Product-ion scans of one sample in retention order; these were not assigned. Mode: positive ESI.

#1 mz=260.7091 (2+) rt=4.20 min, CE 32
(58.0653 7)
(84.0808 26)
(112.1121 28)
(214.1386 15)
(242.6982 7)
(251.7034 38)
(252.2053 11)
(260.7090 100)
(391.2956 8)
(409.3055 14)

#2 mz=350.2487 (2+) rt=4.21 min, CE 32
(84.0808 33)
(98.0964 47)
(158.0818 30)
(176.0918 64)
(213.1622 32)
(281.2221 100)
(281.7231 28)
(332.2380 50)
(341.2435 70)
(506.3932 38)

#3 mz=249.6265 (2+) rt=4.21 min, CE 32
(110.0714 62)
(132.0810 69)
(144.0810 63)
(159.0922 54)
(170.0601 75)
(189.6000 100)
(203.5974 34)
(213.0979 34)
(235.1190 31)
(241.1126 74)

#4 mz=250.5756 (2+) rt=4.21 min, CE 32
(110.0717 24)
(132.0817 20)
(170.0596 26)
(190.1017 36)
(204.0996 18)
(205.5779 100)
(206.0789 17)
(206.9811 17)
(236.9913 17)
(241.6156 31)

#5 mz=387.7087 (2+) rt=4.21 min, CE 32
(70.0652 8)
(84.0447 15)
(86.0961 10)
(90.0547 8)
(102.0546 10)
(323.1899 8)
(331.1670 22)
(378.7054 16)
(379.1956 10)
(387.7086 100)

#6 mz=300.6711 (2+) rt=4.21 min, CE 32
(84.0808 20)
(86.0964 45)
(129.1022 23)
(132.1017 13)
(138.0527 26)
(184.1084 16)
(204.0632 100)
(212.1033 13)
(243.6426 13)
(300.6738 41)

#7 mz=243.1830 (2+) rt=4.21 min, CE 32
(104.1070 17)
(171.0785 22)
(184.5844 14)
(193.1387 20)
(197.5920 100)
(198.0945 19)
(206.5970 46)
(229.0023 12)
(233.5835 12)
(243.1816 16)

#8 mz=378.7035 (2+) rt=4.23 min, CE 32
(70.0655 10)
(84.0445 18)
(86.0966 12)
(166.0975 15)
(249.6610 11)
(313.1567 41)
(313.6566 11)
(369.6981 100)
(370.1978 34)
(378.7042 26)

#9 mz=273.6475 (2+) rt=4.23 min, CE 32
(70.0652 19)
(84.0445 100)
(86.0965 65)
(112.0870 17)
(232.6343 17)
(255.6364 21)
(286.1505 18)
(288.2025 25)
(397.1838 48)
(399.2341 19)

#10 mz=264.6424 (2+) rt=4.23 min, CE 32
(70.0652 22)
(84.0444 100)
(86.0965 58)
(112.0870 19)
(199.0950 11)
(232.6337 12)
(286.1517 18)
(288.2029 18)
(397.1837 38)
(399.2347 19)

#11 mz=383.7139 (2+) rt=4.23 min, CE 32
(84.0814 20)
(86.0965 33)
(87.0557 15)
(110.0720 22)
(129.1031 20)
(136.0876 36)
(292.1400 17)
(327.1743 20)
(375.1977 14)
(383.7123 100)

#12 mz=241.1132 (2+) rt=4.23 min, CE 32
(84.0446 27)
(170.0601 25)
(183.9123 100)
(189.5996 28)
(201.9239 30)
(227.0211 55)
(227.9362 41)
(229.0011 53)
(241.1124 38)
(243.0173 27)

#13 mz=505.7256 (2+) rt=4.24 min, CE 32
(70.0652 14)
(84.0444 10)
(84.0808 14)
(129.1024 33)
(136.0758 100)
(221.0919 15)
(240.1351 11)
(262.1397 13)
(505.7254 19)
(847.3830 11)

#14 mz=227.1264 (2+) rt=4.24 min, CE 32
(60.0446 36)
(84.0806 15)
(110.0715 35)
(166.0602 15)
(183.9121 51)
(203.9379 17)
(210.9908 17)
(213.9214 16)
(228.9983 100)
(251.1495 34)

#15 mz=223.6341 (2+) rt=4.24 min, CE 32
(56.2569 4)
(177.1096 5)
(191.0016 4)
(207.0323 86)
(208.0332 17)
(209.0114 29)
(210.0141 5)
(226.0433 100)
(227.0218 44)
(228.0215 7)

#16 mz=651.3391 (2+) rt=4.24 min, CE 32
(110.0715 92)
(129.1024 7)
(271.1966 8)
(320.1723 12)
(338.1836 16)
(416.2624 7)
(551.2753 9)
(651.3375 100)
(964.4847 36)
(965.4975 12)

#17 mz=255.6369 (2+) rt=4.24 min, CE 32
(84.0445 100)
(86.0967 30)
(183.9131 25)
(196.9200 31)
(225.0438 19)
(232.6365 18)
(241.9581 17)
(255.6408 17)
(286.1525 34)
(399.2357 41)

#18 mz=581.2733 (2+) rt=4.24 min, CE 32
(84.0447 68)
(84.0815 49)
(86.0965 42)
(110.0718 86)
(129.1028 53)
(130.0509 70)
(141.0665 34)
(147.0778 100)
(234.1108 69)
(240.1350 45)

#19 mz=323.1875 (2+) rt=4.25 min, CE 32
(70.0651 21)
(84.0447 10)
(86.0966 14)
(90.0549 10)
(116.0704 18)
(129.1025 17)
(218.8691 11)
(266.6459 41)
(314.1852 17)
(323.1862 100)

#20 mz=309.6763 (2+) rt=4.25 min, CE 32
(84.0443 49)
(84.0809 59)
(86.0967 83)
(129.1024 100)
(132.1032 22)
(140.0708 28)
(184.1088 20)
(240.1352 38)
(260.1998 26)
(300.6707 76)

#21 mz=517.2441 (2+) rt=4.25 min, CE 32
(72.0809 99)
(84.0445 32)
(102.0550 39)
(106.0499 60)
(129.1024 49)
(141.0659 72)
(159.0765 100)
(187.0723 66)
(240.1328 24)
(450.7246 44)

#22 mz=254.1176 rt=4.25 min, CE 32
(212.0704 1)
(213.0761 1)
(254.1174 100)

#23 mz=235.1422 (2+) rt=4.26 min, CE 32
(55.0545 9)
(72.0809 86)
(86.0961 5)
(110.0715 33)
(156.0770 100)
(157.0784 5)
(187.1440 14)
(220.9817 3)
(269.1598 4)
(370.2092 12)

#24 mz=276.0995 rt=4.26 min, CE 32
(85.0284 4)
(232.1097 100)
(276.0995 24)

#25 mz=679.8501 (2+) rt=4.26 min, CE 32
(110.0715 64)
(150.0661 3)
(367.2092 10)
(395.2039 11)
(416.2645 5)
(671.3458 4)
(679.8508 100)
(796.4075 4)
(964.5005 29)
(965.4966 9)

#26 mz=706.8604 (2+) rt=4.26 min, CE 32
(110.0715 14)
(129.1023 6)
(141.1021 4)
(169.0973 4)
(186.1236 18)
(214.1171 8)
(321.1769 4)
(697.8369 7)
(698.3407 7)
(706.8575 100)

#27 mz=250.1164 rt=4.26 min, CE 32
(110.0714 5)
(132.0810 3)
(170.0616 3)
(188.9706 3)
(206.9808 6)
(218.9807 3)
(232.0774 4)
(236.9960 4)
(250.1191 100)

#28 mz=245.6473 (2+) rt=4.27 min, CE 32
(74.0602 31)
(84.0441 21)
(113.0346 31)
(129.1024 47)
(183.9123 100)
(199.9431 34)
(201.9216 30)
(213.9596 33)
(217.9543 43)
(240.1346 22)

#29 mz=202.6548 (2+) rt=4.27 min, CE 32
(58.0653 4)
(72.0808 2)
(84.0808 4)
(112.1122 61)
(129.1388 100)
(146.0966 3)
(170.9896 4)
(185.0056 6)
(189.0006 16)
(192.1021 5)

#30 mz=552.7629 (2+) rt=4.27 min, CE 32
(84.0444 27)
(84.0808 24)
(101.0710 44)
(110.0716 28)
(129.1025 100)
(157.0969 17)
(477.2426 15)
(576.3081 23)
(691.3427 29)
(819.4312 18)

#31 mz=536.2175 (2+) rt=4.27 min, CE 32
(84.0805 59)
(98.0964 28)
(110.0716 46)
(112.1123 100)
(127.1226 22)
(129.1027 22)
(129.1385 72)
(385.6716 24)
(407.2885 52)
(461.3383 25)

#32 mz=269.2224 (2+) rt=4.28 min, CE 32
(58.0655 25)
(84.0809 26)
(112.1122 30)
(251.7041 30)
(260.2154 12)
(260.7093 100)
(261.2107 26)
(269.2221 98)
(391.2946 9)
(409.3041 22)

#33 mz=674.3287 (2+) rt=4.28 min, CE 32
(129.1024 13)
(355.1624 12)
(477.2416 6)
(552.2937 11)
(576.3107 10)
(665.3240 31)
(665.8245 16)
(674.3295 100)
(691.3381 11)
(819.4330 8)

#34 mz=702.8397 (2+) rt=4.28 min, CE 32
(129.1023 9)
(159.0762 5)
(187.0718 6)
(552.2932 5)
(576.3092 8)
(691.3374 7)
(693.2874 6)
(702.8417 100)
(819.4322 6)
(947.4925 6)

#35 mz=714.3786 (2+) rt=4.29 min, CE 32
(110.0714 38)
(367.2102 5)
(395.2034 4)
(416.2617 4)
(679.8508 14)
(680.3508 7)
(705.8645 4)
(714.3804 100)
(964.4985 21)
(965.4875 7)

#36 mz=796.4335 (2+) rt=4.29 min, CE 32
(110.0715 30)
(129.1023 12)
(156.0770 21)
(201.1236 9)
(267.1083 5)
(624.8639 7)
(625.3586 4)
(787.4288 4)
(787.9218 4)
(796.4225 100)

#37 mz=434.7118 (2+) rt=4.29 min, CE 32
(84.0445 32)
(84.0809 26)
(86.0962 31)
(110.0716 100)
(129.1022 29)
(136.0874 26)
(201.1226 27)
(412.7174 76)
(413.2171 26)
(434.7135 30)

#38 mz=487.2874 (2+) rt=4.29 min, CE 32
(70.0653 26)
(84.0445 100)
(84.0808 80)
(110.0716 69)
(129.1021 94)
(159.0759 26)
(204.1342 33)
(478.2849 57)
(478.7764 77)
(479.2753 25)

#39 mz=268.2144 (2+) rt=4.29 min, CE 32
(58.0654 32)
(84.0808 45)
(112.1122 56)
(250.6977 28)
(251.7047 20)
(259.7018 83)
(260.2059 32)
(260.7086 59)
(268.2142 100)
(407.2901 27)

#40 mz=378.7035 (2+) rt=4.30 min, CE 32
(84.0808 37)
(86.0967 84)
(88.0392 46)
(110.0716 81)
(129.1024 65)
(201.1240 100)
(313.1533 23)
(369.6979 59)
(370.2001 26)
(428.5789 28)

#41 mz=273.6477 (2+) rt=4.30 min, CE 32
(84.0445 75)
(85.0288 56)
(86.0965 50)
(113.0598 36)
(121.0283 23)
(202.9112 44)
(241.0513 32)
(258.8997 61)
(259.0622 100)
(397.1820 30)

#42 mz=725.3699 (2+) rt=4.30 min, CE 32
(110.0715 13)
(216.0983 5)
(682.3325 3)
(690.8452 6)
(691.3442 4)
(716.3655 3)
(716.8600 7)
(717.3550 4)
(718.9358 4)
(725.3726 100)

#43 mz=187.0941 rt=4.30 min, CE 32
(80.9452 6)
(98.9551 2)
(116.9668 3)
(130.9818 2)
(131.9529 1)
(144.9976 4)
(154.9833 3)
(159.9843 4)
(172.9921 15)
(187.0940 100)

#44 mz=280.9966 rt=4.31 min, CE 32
(73.0471 6)
(180.0642 100)
(199.9759 5)
(241.9876 6)
(253.0019 63)
(265.0167 11)
(266.9867 40)
(267.0589 6)
(271.0125 62)
(280.9944 21)

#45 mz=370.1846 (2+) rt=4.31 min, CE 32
(84.0809 12)
(86.0965 100)
(110.0711 13)
(129.1025 58)
(136.0756 13)
(186.1226 15)
(348.1836 14)
(370.1837 15)
(511.2547 8)
(626.2811 17)

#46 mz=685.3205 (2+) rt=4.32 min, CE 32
(110.0722 5)
(129.1025 6)
(563.2802 13)
(576.2901 4)
(620.7958 4)
(641.8039 4)
(676.3236 8)
(676.8228 8)
(679.2830 4)
(685.3190 100)

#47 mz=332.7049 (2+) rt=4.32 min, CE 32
(70.0650 6)
(72.0807 32)
(110.0715 36)
(114.1031 20)
(156.0765 31)
(287.7059 17)
(288.2077 9)
(310.7107 100)
(311.2115 34)
(465.3412 9)

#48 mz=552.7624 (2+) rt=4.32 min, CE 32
(84.0444 49)
(84.0808 24)
(101.0711 31)
(129.1024 56)
(130.0500 62)
(147.0767 100)
(217.0818 24)
(234.1083 70)
(355.1619 57)
(853.4051 23)

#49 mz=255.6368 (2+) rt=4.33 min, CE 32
(60.0448 39)
(70.0652 32)
(110.0716 100)
(112.0502 42)
(116.0707 51)
(117.0655 37)
(223.0637 33)
(227.1277 37)
(234.1245 34)
(251.1508 86)

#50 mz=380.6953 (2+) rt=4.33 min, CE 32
(55.0545 7)
(72.0809 100)
(102.0552 10)
(183.1131 9)
(201.1235 37)
(229.1182 17)
(239.1519 8)
(532.2736 37)
(533.2845 6)
(661.3133 16)

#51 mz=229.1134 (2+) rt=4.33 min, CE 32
(70.0654 4)
(110.0714 14)
(120.0810 100)
(121.0842 7)
(166.0616 7)
(213.0984 20)
(223.0827 12)
(235.1194 15)
(292.1412 10)
(310.1508 11)

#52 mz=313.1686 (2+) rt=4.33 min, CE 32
(70.0653 26)
(74.0601 100)
(84.0444 27)
(110.0714 96)
(161.0920 33)
(187.1077 53)
(251.1503 34)
(320.1712 18)
(338.1819 32)
(524.2834 18)

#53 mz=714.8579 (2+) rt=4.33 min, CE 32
(110.0715 17)
(129.1023 5)
(130.0500 8)
(147.0765 14)
(195.0869 7)
(563.2869 5)
(563.7863 12)
(621.2996 9)
(705.8321 8)
(714.8493 100)

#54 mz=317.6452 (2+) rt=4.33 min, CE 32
(60.0810 21)
(69.0700 54)
(74.0601 20)
(85.0285 57)
(97.0649 43)
(110.0714 15)
(115.0755 51)
(139.0754 31)
(241.1074 100)
(301.1283 19)

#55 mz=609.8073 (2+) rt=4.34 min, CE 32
(101.0710 13)
(129.1024 20)
(226.1189 6)
(240.1339 7)
(477.2422 7)
(576.3103 9)
(601.2967 7)
(609.8085 100)
(691.3377 11)
(819.4332 7)

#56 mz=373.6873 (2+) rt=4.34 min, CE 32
(55.0546 8)
(70.0652 5)
(72.0809 100)
(187.1074 6)
(239.1501 4)
(286.1548 5)
(373.6896 7)
(532.2725 19)
(647.3004 20)
(648.3044 4)

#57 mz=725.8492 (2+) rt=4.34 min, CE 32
(110.0715 21)
(195.0876 14)
(290.1615 5)
(689.2814 4)
(698.2891 4)
(707.3016 5)
(716.3139 7)
(716.8225 7)
(725.8473 100)
(1143.5204 4)

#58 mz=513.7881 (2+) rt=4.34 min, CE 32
(84.0810 8)
(116.0706 9)
(129.1024 17)
(145.0982 9)
(238.1180 7)
(386.2253 6)
(442.2745 12)
(504.7769 6)
(513.7885 100)
(771.4455 5)

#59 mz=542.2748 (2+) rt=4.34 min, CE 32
(84.0806 14)
(86.0965 11)
(110.0715 59)
(116.0703 7)
(129.1028 16)
(171.1487 19)
(199.1447 9)
(533.2654 8)
(542.2758 100)
(885.4020 9)

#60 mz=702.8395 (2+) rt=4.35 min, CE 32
(129.1024 8)
(477.2434 5)
(552.2941 9)
(576.3092 7)
(609.8073 10)
(610.3045 5)
(691.3364 8)
(702.8417 100)
(819.4362 6)
(947.4915 5)

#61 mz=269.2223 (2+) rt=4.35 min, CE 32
(58.0654 23)
(84.0808 26)
(112.1122 30)
(251.7042 35)
(252.2041 9)
(260.2153 17)
(260.7094 85)
(261.2111 23)
(269.2223 100)
(409.3048 18)

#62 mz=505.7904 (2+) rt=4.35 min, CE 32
(70.0653 4)
(84.0808 17)
(116.0707 10)
(129.1024 40)
(240.1341 5)
(386.2261 5)
(434.2611 5)
(442.2771 9)
(505.7913 100)
(771.4581 4)

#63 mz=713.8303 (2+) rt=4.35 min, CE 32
(519.7664 3)
(563.2853 16)
(563.7831 6)
(576.3058 4)
(620.7994 12)
(621.2964 5)
(670.3164 5)
(704.8301 4)
(705.3247 4)
(713.8336 100)

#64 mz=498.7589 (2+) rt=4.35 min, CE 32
(70.0654 30)
(72.0807 56)
(84.0445 63)
(84.0807 48)
(110.0714 52)
(129.1027 35)
(130.0500 59)
(156.0770 32)
(171.1488 45)
(498.7560 100)

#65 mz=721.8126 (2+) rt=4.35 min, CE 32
(110.0718 4)
(571.2672 6)
(576.2850 4)
(619.7744 3)
(628.7799 8)
(629.2830 3)
(669.2913 5)
(712.8107 21)
(713.3016 11)
(721.8158 100)

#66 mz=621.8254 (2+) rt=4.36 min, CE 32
(105.0658 9)
(110.0717 20)
(129.1025 15)
(156.0770 6)
(238.1189 7)
(621.8273 100)
(658.3472 6)
(723.1157 8)
(723.3691 13)
(723.6222 10)

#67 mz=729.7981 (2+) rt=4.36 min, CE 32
(477.2444 10)
(576.3090 9)
(579.2512 10)
(676.2999 10)
(677.2878 8)
(711.7872 13)
(720.3225 13)
(720.7963 51)
(721.2847 24)
(729.8011 100)

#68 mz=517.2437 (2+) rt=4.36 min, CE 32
(72.0809 75)
(84.0808 45)
(106.0500 43)
(116.0706 45)
(129.1024 100)
(141.0659 54)
(159.0765 68)
(187.0719 49)
(450.7265 39)
(468.2567 44)

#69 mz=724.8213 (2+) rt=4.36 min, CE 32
(679.7714 11)
(680.2744 10)
(688.7921 13)
(689.2772 11)
(697.7882 15)
(706.7990 14)
(714.8249 13)
(715.8113 23)
(716.2941 17)
(724.8265 100)

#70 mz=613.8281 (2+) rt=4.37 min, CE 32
(129.1024 22)
(185.0923 3)
(222.1234 2)
(235.0929 3)
(240.1345 3)
(332.1445 5)
(494.2666 3)
(604.8265 3)
(613.8293 100)
(658.3532 7)

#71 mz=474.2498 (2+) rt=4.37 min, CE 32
(70.0655 27)
(84.0449 20)
(84.0809 48)
(110.0714 36)
(129.1024 100)
(240.1362 21)
(465.2420 47)
(465.7360 64)
(466.2452 23)
(691.3329 25)

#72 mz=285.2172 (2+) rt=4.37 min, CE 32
(72.0812 19)
(84.0809 99)
(112.1122 17)
(129.1023 100)
(129.1390 11)
(267.7025 11)
(276.2134 14)
(277.1762 24)
(285.2167 31)
(442.2792 17)

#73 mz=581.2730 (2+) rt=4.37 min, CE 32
(84.0445 42)
(102.0551 28)
(129.1024 33)
(130.0501 66)
(141.0659 49)
(147.0766 100)
(159.0767 56)
(187.0720 39)
(234.1084 76)
(581.2732 27)

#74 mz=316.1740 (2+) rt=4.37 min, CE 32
(55.0546 8)
(72.0809 100)
(102.0549 7)
(183.1115 9)
(201.1238 27)
(229.1198 10)
(274.1867 7)
(287.1342 8)
(403.2303 46)
(532.2729 33)

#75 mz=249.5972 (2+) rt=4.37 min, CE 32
(84.0444 13)
(154.0575 16)
(163.0629 10)
(167.5629 10)
(171.0786 8)
(176.5683 17)
(212.5969 10)
(226.5945 100)
(227.0961 17)
(249.5973 38)

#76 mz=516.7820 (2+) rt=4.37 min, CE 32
(72.0811 2)
(84.0809 3)
(116.0703 4)
(129.1023 6)
(159.0771 2)
(468.2610 4)
(468.7534 2)
(508.2709 2)
(516.7822 100)
(1010.5781 2)

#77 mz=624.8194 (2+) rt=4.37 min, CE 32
(129.1023 5)
(354.1222 2)
(551.7832 1)
(560.2974 9)
(560.7991 4)
(615.8124 3)
(616.3094 4)
(616.8046 2)
(624.8198 100)
(872.4753 1)

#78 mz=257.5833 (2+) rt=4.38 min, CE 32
(72.0809 64)
(84.0445 98)
(102.0551 77)
(171.0490 84)
(184.5546 24)
(205.5779 100)
(220.5826 24)
(234.5810 51)
(339.1107 48)
(341.0898 28)

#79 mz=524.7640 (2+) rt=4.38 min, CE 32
(84.0807 6)
(110.0712 8)
(129.1028 7)
(374.6704 5)
(467.2344 4)
(509.7617 12)
(510.2634 6)
(515.7578 10)
(516.2582 8)
(524.7653 100)

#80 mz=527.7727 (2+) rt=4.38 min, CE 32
(129.1022 5)
(138.0523 5)
(470.2415 4)
(512.7675 7)
(517.7703 4)
(518.2933 7)
(518.7714 5)
(519.2598 6)
(527.7731 100)
(1032.5734 3)

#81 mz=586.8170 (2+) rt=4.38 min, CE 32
(129.1026 45)
(517.7911 100)
(518.2910 50)
(538.7983 32)
(544.7969 56)
(550.7963 53)
(559.8013 84)
(560.3026 42)
(577.8134 96)
(578.3126 52)

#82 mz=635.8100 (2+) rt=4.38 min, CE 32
(556.2820 3)
(562.2742 4)
(562.7751 4)
(571.2896 12)
(571.7892 7)
(620.8057 5)
(626.7968 11)
(627.2966 11)
(627.7949 3)
(635.8100 100)

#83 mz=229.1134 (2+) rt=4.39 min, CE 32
(70.0655 6)
(86.0966 7)
(110.0715 13)
(116.0711 16)
(120.0809 100)
(213.0981 19)
(223.0829 12)
(235.1179 14)
(292.1395 9)
(310.1521 10)

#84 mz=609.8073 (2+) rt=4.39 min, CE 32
(101.0706 9)
(110.0712 9)
(129.1021 19)
(355.1658 7)
(549.2819 8)
(576.3114 10)
(601.3004 7)
(609.8073 100)
(691.3318 11)
(819.4371 9)

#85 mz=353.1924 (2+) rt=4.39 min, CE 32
(60.0450 24)
(70.0651 51)
(84.0448 33)
(84.0808 62)
(116.0708 29)
(129.1023 100)
(240.1374 25)
(339.8504 27)
(340.4984 29)
(345.8517 32)

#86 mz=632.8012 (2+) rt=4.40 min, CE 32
(129.1024 5)
(544.2706 4)
(568.2815 5)
(608.7938 6)
(609.2878 4)
(617.7986 8)
(618.2942 4)
(623.7977 10)
(624.2936 9)
(632.8027 100)

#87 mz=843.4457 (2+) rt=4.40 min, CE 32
(129.1023 13)
(186.1240 39)
(214.1190 34)
(247.1289 39)
(313.1872 26)
(460.2398 35)
(613.8300 35)
(614.3289 19)
(1226.6549 100)
(1227.6362 51)

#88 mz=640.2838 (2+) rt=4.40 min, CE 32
(129.1026 58)
(558.7695 38)
(564.7767 32)
(573.7774 46)
(616.2815 28)
(616.7740 48)
(622.7709 39)
(625.2775 49)
(625.7812 49)
(631.7840 100)

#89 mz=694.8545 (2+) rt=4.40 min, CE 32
(625.8290 74)
(652.8344 72)
(653.3367 38)
(658.8334 47)
(667.8395 96)
(668.3398 54)
(685.8505 100)
(686.3495 55)
(694.8505 42)
(884.3823 44)

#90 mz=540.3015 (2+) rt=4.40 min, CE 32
(84.0810 18)
(110.0721 5)
(129.1023 41)
(240.1347 7)
(517.3000 13)
(517.8013 6)
(526.3076 6)
(531.2980 18)
(531.7966 11)
(540.3019 100)

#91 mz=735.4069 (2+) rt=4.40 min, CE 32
(129.1023 14)
(148.0604 7)
(186.1239 31)
(214.1197 34)
(247.1262 36)
(313.1859 23)
(460.2420 26)
(505.7874 10)
(1010.5773 100)
(1011.5671 30)

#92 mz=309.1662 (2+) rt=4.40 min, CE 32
(55.0545 8)
(72.0809 100)
(187.1074 16)
(215.1012 8)
(274.1883 10)
(287.1344 8)
(403.2300 35)
(404.2358 7)
(518.2577 34)
(519.2593 8)

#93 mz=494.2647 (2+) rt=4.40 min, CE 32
(70.0651 15)
(84.0809 12)
(129.1024 32)
(148.0612 4)
(197.1022 5)
(214.1284 3)
(332.1451 6)
(485.2578 6)
(494.2648 100)
(658.3499 15)

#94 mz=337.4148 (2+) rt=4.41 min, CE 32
(70.0653 18)
(84.0445 12)
(84.0809 86)
(116.0707 24)
(129.1023 100)
(197.1028 18)
(214.1295 12)
(386.2270 28)
(386.7330 12)
(442.2774 37)

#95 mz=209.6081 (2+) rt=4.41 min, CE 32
(110.0709 29)
(136.0758 23)
(150.0860 38)
(151.0899 19)
(176.9836 38)
(191.0885 29)
(192.0970 100)
(193.1012 35)
(227.0204 21)
(229.0016 18)

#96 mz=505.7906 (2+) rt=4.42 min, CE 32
(70.0653 4)
(84.0807 13)
(116.0711 8)
(129.1023 34)
(240.1354 4)
(391.7180 4)
(434.2619 4)
(442.2784 9)
(448.2571 3)
(505.7912 100)

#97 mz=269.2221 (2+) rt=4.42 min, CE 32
(58.0654 31)
(84.0808 44)
(112.1125 41)
(251.1995 21)
(251.7027 27)
(260.2043 55)
(260.7085 88)
(261.2114 25)
(269.2219 100)
(409.3033 18)

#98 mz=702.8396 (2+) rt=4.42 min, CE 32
(129.1023 29)
(185.1655 5)
(186.1239 7)
(257.1588 6)
(552.2974 11)
(576.3090 8)
(609.8063 10)
(691.3351 9)
(702.8420 100)
(819.4274 7)

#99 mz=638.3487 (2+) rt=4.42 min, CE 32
(105.0660 13)
(129.1024 35)
(130.0501 6)
(147.0767 7)
(181.0606 5)
(186.1239 9)
(216.0977 15)
(234.1083 9)
(490.2641 6)
(638.3495 100)

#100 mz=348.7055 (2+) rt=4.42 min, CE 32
(86.0965 100)
(110.0715 46)
(156.0767 8)
(266.1629 7)
(284.1700 11)
(348.7056 23)
(437.2166 6)
(468.2924 7)
(583.3202 28)
(584.3234 7)

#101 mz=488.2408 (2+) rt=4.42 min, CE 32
(72.0809 100)
(84.0445 35)
(84.0809 21)
(101.0710 25)
(129.1024 35)
(130.0501 65)
(147.0766 90)
(226.1189 21)
(234.1086 47)
(244.1292 20)

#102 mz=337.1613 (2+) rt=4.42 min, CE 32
(70.0652 14)
(84.0439 10)
(84.0809 69)
(116.0707 24)
(129.1025 100)
(197.1035 17)
(214.1281 11)
(331.5255 11)
(386.2299 27)
(442.2774 42)

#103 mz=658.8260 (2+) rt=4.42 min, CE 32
(129.1025 18)
(185.0916 10)
(197.1026 12)
(214.1294 8)
(434.1892 36)
(585.2953 9)
(649.8146 15)
(650.3076 8)
(658.8231 100)
(883.4669 21)

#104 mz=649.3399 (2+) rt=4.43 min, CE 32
(105.0660 10)
(129.1023 7)
(181.0607 3)
(216.0981 8)
(640.3351 3)
(640.8320 3)
(649.3405 100)
(724.4047 5)
(852.4926 4)
(1082.5848 5)

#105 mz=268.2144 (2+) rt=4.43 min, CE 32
(58.0653 20)
(84.0809 21)
(112.1122 32)
(213.1621 9)
(250.6959 23)
(259.2078 9)
(259.7013 80)
(260.2033 25)
(268.2144 100)
(407.2890 18)

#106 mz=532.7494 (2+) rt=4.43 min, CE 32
(84.0808 53)
(86.0962 20)
(110.0715 23)
(129.1024 100)
(130.1058 20)
(475.2163 15)
(514.7332 19)
(523.7469 52)
(524.2493 29)
(532.7547 85)

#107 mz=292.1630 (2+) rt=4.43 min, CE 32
(70.0288 71)
(84.0806 51)
(86.0963 44)
(110.0715 94)
(156.0764 36)
(159.0766 100)
(251.1490 69)
(274.1450 50)
(284.1678 39)
(387.7119 53)

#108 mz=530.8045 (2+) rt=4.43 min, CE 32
(84.0808 30)
(129.1024 100)
(186.1238 18)
(466.2462 20)
(472.2618 18)
(481.2517 77)
(481.7537 17)
(490.2623 15)
(530.8044 68)
(589.3297 14)

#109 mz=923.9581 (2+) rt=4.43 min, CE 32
(129.1025 5)
(195.0873 5)
(201.1234 5)
(767.3541 15)
(767.8521 9)
(914.9368 5)
(915.4381 6)
(923.9449 100)
(1533.6652 5)
(1534.6772 4)

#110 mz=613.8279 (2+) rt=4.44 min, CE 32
(110.0715 4)
(129.1024 22)
(197.1016 2)
(235.0932 3)
(240.1336 3)
(332.1458 6)
(494.2621 3)
(506.7948 3)
(613.8281 100)
(658.3459 7)

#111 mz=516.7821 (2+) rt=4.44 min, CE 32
(84.0809 3)
(116.0710 5)
(129.1023 6)
(402.7076 2)
(468.2585 6)
(468.7569 2)
(508.2702 3)
(516.7822 100)
(681.8253 2)
(1010.5729 3)

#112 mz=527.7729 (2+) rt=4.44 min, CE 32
(84.0806 9)
(86.0965 11)
(110.0716 21)
(129.1026 14)
(201.1238 21)
(512.7783 7)
(518.7629 7)
(519.2581 6)
(527.7698 100)
(677.3793 7)

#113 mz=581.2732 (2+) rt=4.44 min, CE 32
(84.0449 46)
(84.0812 39)
(110.0712 100)
(129.1024 51)
(130.0498 40)
(147.0768 76)
(159.0763 43)
(201.1238 52)
(234.1099 51)
(581.2758 51)

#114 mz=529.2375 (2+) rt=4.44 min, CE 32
(408.7017 12)
(414.7009 5)
(423.7078 13)
(465.2443 26)
(465.7457 10)
(471.2441 11)
(471.7425 8)
(480.2491 100)
(480.7505 43)
(529.2377 10)

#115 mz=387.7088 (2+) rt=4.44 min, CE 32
(70.0652 9)
(84.0444 15)
(86.0966 9)
(90.0550 8)
(258.6662 8)
(322.1615 11)
(331.1671 29)
(378.7041 23)
(379.2016 11)
(387.7091 100)

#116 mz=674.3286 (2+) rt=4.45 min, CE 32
(129.1024 13)
(355.1627 11)
(477.2439 6)
(552.2936 17)
(576.3123 10)
(665.3235 30)
(665.8225 18)
(674.3296 100)
(691.3369 12)
(819.4319 9)

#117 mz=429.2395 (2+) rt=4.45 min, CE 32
(60.0450 18)
(70.0652 29)
(72.0809 100)
(84.0446 23)
(84.0806 41)
(86.0965 35)
(105.0658 18)
(110.0713 53)
(129.1020 66)
(543.7595 19)

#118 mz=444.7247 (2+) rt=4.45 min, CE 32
(72.0810 100)
(84.0445 52)
(84.0808 35)
(101.0710 17)
(110.0717 22)
(129.1024 87)
(240.1342 17)
(337.1513 24)
(355.1636 39)
(477.2432 34)

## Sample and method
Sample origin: Homo sapiens
MS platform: Thermo Q Exactive HF-X Orbitrap
Preparation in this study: Seminal plasma (50 µL) extracted with methanol containing tryptophan-d5, dried, reconstituted in water-methanol; reversed-phase UPLC HSS T3 C18, Q Exactive HF-X Orbitrap.
Sample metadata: birth outcome: Not-live birth; clinical group: normal semen quality; material: seminal plasma; seminal quality: NSQ
Data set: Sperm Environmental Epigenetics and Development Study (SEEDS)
